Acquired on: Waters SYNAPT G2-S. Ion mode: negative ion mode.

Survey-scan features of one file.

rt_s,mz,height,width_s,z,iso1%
819,335.861,2.5e2,12,-,-
819,218.867,2.4e2,13,-,-
819,472.773,2.2e2,16,-,-
820,336.858,1.5e3,11,-,-
820,340.836,9.2e2,10,-,-
820,262.859,4.6e2,16,-,-
820,276.896,4.4e2,12,-,-
820,166.910,3.7e2,12,-,-
820,228.956,3.7e2,16,-,-
820,282.853,3.5e2,22,-,-
820,408.819,2.6e2,9,-,-
820,300.826,2.2e2,16,-,-
821,190.928,3.1e3,11,1,7
821,102.948,1.2e3,15,-,-
821,194.905,9.7e2,15,-,-
821,228.954,4.2e2,8,-,-
821,476.776,3.9e2,3,-,-
821,258.992,3.5e2,12,-,-
821,466.817,3.5e2,10,-,-
821,408.790,2.6e2,10,-,-
821,148.900,2.6e2,16,-,-
823,146.938,1.5e3,16,-,-
823,263.865,4.4e2,11,-,-
823,240.911,3.7e2,19,-,-
823,410.803,3.1e2,13,-,-
823,278.853,2.9e2,14,-,-
823,303.862,2.8e2,10,-,-
823,195.888,2.4e2,9,-,-
823,144.943,2.3e2,10,-,-
823,388.875,2.2e2,12,-,-
824,342.815,1.9e3,12,-,-
824,562.690,3.4e2,10,-,-
824,414.745,3.0e2,7,-,-
824,292.871,2.6e2,8,-,-
824,294.830,2.6e2,16,-,-
824,554.724,2.5e2,8,-,-
824,556.729,2.5e2,9,-,-
825,346.792,4.3e2,10,-,-
825,217.859,3.4e2,10,-,-
825,235.926,3.3e2,16,-,-
825,150.899,2.8e2,20,-,-
825,308.858,2.4e2,6,-,-
825,341.819,2.2e2,18,-,-
826,196.884,2.9e3,22,-,-
826,298.825,8.9e2,13,-,-
826,307.856,4.7e2,16,-,-
826,234.912,3.4e2,20,-,-
826,304.781,2.6e2,17,-,-
826,430.740,2.3e2,13,-,-
827,326.843,7.8e2,16,-,-
827,416.760,6.2e2,18,-,-
827,264.872,5.0e2,20,-,-
827,631.184,3.2e2,7,-,-
827,344.814,3.0e2,10,-,-
827,313.812,2.3e2,11,-,-
827,296.828,2.2e2,10,-,-
828,228.979,1.0e3,20,-,-
828,230.977,5.2e2,19,-,-
828,170.887,3.4e2,18,-,-
828,263.868,3.0e2,10,-,-
828,484.748,2.5e2,9,-,-
828,151.898,2.4e2,21,-,-
829,246.867,3.1e2,16,-,-
829,350.771,2.8e2,11,-,-
829,268.833,2.3e2,12,-,-
830,348.772,7.0e2,13,-,-
830,194.890,3.1e2,5,-,-
830,193.886,2.3e2,6,-,-
831,250.843,5.8e2,14,-,-
831,246.852,2.6e2,5,-,-
831,193.898,2.5e2,24,-,-
832,101.941,3.2e2,25,-,-
832,393.771,3.2e2,11,-,-
832,179.882,3.1e2,12,-,-
832,422.716,2.9e2,10,-,-
832,340.816,2.2e2,9,-,-
832,239.905,2.1e2,8,-,-
833,248.846,2.5e3,34,-,-
833,168.890,2.5e3,30,-,-
835,145.930,6.1e2,18,-,-
835,332.800,5.2e2,25,-,-
835,393.767,2.8e2,11,-,-
835,207.932,2.5e2,6,-,-
836,272.828,5.8e2,13,-,-
836,400.733,3.3e2,24,-,-
836,395.877,3.2e2,7,-,-
836,243.844,3.1e2,10,-,-
836,390.780,2.5e2,9,-,-
837,338.816,2.8e2,20,-,-
837,389.767,2.8e2,9,-,-
837,154.897,2.5e2,12,-,-
837,402.732,2.2e2,13,-,-
838,197.892,4.5e2,42,-,-
838,167.882,4.0e2,31,-,-
838,365.809,2.6e2,24,-,-
839,270.828,2.4e3,30,-,-
839,250.846,6.0e2,32,-,-
839,348.812,5.3e2,23,-,-
839,352.825,4.3e2,9,-,-
839,332.834,2.2e2,4,-,-
840,374.806,3.1e2,4,-,-
840,384.759,3.0e2,6,-,-
840,520.684,2.6e2,6,-,-
841,322.843,2.6e2,10,-,-
841,133.931,2.6e2,16,-,-
841,166.894,2.4e2,25,-,-
842,224.904,3.1e2,10,-,-
842,250.840,3.0e2,12,-,-
842,519.675,2.3e2,10,-,-
843,390.780,4.4e2,3,-,-
843,169.897,2.2e2,8,-,-
845,346.814,1.6e3,42,-,-
845,151.887,3.8e2,17,-,-
847,345.806,9.1e2,35,-,-
847,466.764,3.8e2,11,-,-
849,429.761,2.4e2,14,-,-
849,226.918,2.4e2,24,-,-
851,370.791,2.4e2,17,-,-
852,384.763,3.7e2,28,-,-
853,249.835,4.7e2,38,-,-
853,487.740,2.2e2,23,-,-
854,488.745,3.3e2,20,-,-
854,503.707,3.3e2,14,-,-
854,369.786,2.7e2,6,-,-
854,291.864,2.4e2,33,-,-
855,136.922,3.8e2,37,-,-
855,235.925,2.4e2,8,-,-
856,368.795,8.6e2,35,-,-
858,390.781,3.2e2,24,-,-
858,286.799,2.7e2,9,-,-
858,481.721,2.6e2,5,-,-
858,466.770,2.6e2,17,-,-
859,170.890,2.8e2,32,-,-
860,370.794,2.7e2,8,-,-
860,390.774,2.5e2,19,-,-
861,465.758,2.2e2,8,-,-
863,245.842,3.7e2,14,-,-
863,374.810,2.2e2,5,-,-
864,271.835,2.9e2,27,-,-
865,272.827,4.6e2,35,-,-
865,383.760,2.3e2,26,-,-
867,466.765,3.7e2,12,-,-
869,466.760,3.4e2,13,-,-
869,248.895,3.1e2,6,-,-
869,348.807,2.4e2,10,-,-
870,347.804,2.6e2,20,-,-
871,116.928,2.4e2,10,-,-
871,452.787,2.3e2,7,-,-
873,348.815,2.7e2,11,-,-
878,322.841,3.3e2,13,-,-
881,179.881,2.7e2,7,-,-
882,260.872,5.5e2,21,-,-
891,367.790,5.5e2,9,-,-
892,258.991,3.2e2,16,-,-
893,316.828,2.2e2,19,-,-
